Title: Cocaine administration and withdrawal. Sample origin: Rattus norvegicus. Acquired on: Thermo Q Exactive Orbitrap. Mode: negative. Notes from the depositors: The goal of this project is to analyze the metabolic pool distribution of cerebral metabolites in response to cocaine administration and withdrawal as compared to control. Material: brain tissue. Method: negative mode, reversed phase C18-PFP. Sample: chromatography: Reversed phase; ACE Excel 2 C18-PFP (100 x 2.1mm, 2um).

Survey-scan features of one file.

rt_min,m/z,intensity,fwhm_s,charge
5.48,780.3,1.0e4,2,-
5.48,135.1,8.7e3,3,-
5.48,457.3,6.7e3,4,-
5.49,673.6,3.6e4,6,1
5.49,315.0,3.1e4,6,-
5.49,958.7,2.8e4,5,-
5.49,899.1,2.1e4,6,-
5.49,539.2,2.0e4,4,-
5.49,625.3,1.6e4,1,-
5.49,95.0,1.2e4,5,-
5.49,935.1,9.8e3,12,-
5.49,779.8,9.4e3,4,-
5.49,540.5,6.6e3,4,-
5.50,427.1,2.8e4,2,-
5.50,359.4,2.7e4,6,-
5.50,891.2,2.5e4,5,-
5.50,291.3,1.9e4,2,-
5.50,631.1,1.7e4,7,-
5.50,766.2,1.4e4,4,-
5.50,809.6,1.2e4,4,-
5.50,743.6,1.0e4,4,-
5.50,329.0,1.9e4,5,-
5.50,689.7,1.6e4,3,-
5.50,662.6,1.2e4,4,-
5.50,933.6,1.0e4,2,-
5.50,507.4,9.9e3,2,-
5.50,746.7,9.9e3,2,-
5.50,806.2,9.2e3,3,-
5.50,864.6,7.5e3,3,-
5.50,348.4,7.2e3,2,-
5.50,361.2,6.1e3,4,-
5.51,855.2,3.6e4,4,1
5.51,912.6,2.2e4,2,-
5.51,417.4,1.6e4,4,-
5.51,316.0,1.1e4,2,-
5.51,536.8,1.0e4,4,-
5.51,822.4,9.6e3,4,-
5.51,590.1,8.3e3,4,-
5.51,547.3,7.5e3,7,-
5.51,983.0,7.0e3,3,-
5.51,795.1,6.6e3,3,-
5.52,654.8,1.5e4,4,-
5.52,866.3,1.4e4,3,-
5.52,792.3,1.2e4,3,-
5.52,894.3,1.0e4,4,-
5.52,219.2,8.7e3,4,-
5.52,997.0,8.3e3,2,-
5.52,935.5,8.3e3,4,1
5.52,731.0,8.0e3,2,-
5.52,960.6,7.8e3,3,-
5.52,165.0,7.8e3,4,-
5.52,509.3,7.1e3,2,-
5.52,911.2,1.6e4,2,-
5.52,729.5,1.2e4,4,-
5.52,143.1,1.1e4,5,-
5.52,937.7,1.1e4,3,-
5.52,272.3,8.4e3,3,-
5.52,573.3,6.9e3,4,-
5.53,826.8,1.3e4,4,-
5.53,964.4,1.0e4,3,-
5.53,422.7,8.6e3,2,-
5.53,805.1,7.0e3,4,-
5.53,988.7,6.1e3,3,-
5.54,938.6,1.9e4,3,-
5.54,867.1,9.9e3,3,-
5.54,709.4,8.2e3,4,-
5.54,968.4,7.2e3,1,-
5.54,228.2,6.3e3,5,-
5.54,948.6,6.2e3,4,-
5.54,368.5,6.0e3,4,-
5.54,593.3,5.6e3,4,-
5.54,651.2,2.4e4,1,-
5.54,690.6,2.3e4,6,-
5.54,869.3,1.7e4,2,-
5.54,414.9,1.7e4,5,-
5.54,818.0,1.2e4,5,-
5.54,533.2,1.1e4,1,-
5.54,373.4,9.9e3,3,-
5.54,771.8,8.4e3,4,-
5.54,994.9,6.0e3,5,-
5.54,653.5,5.7e3,4,-
5.55,382.2,2.5e4,2,-
5.55,372.2,2.0e4,3,-
5.55,985.5,1.1e4,4,-
5.55,617.1,7.4e3,3,-
5.55,926.5,6.2e3,2,-
5.55,549.5,5.8e3,3,-
5.56,894.9,2.0e4,2,-
5.56,632.7,1.9e4,6,-
5.56,978.6,1.8e4,3,-
5.56,960.1,1.6e4,3,1
5.56,630.6,1.6e4,8,-
5.56,914.4,1.5e4,11,-
5.56,599.4,1.5e4,2,-
5.56,921.6,8.9e3,2,-
5.56,828.0,7.8e3,3,-
5.56,370.3,7.4e3,2,-
5.56,694.5,6.8e3,4,-
5.56,474.4,6.0e3,2,-
5.56,583.3,5.7e3,6,-
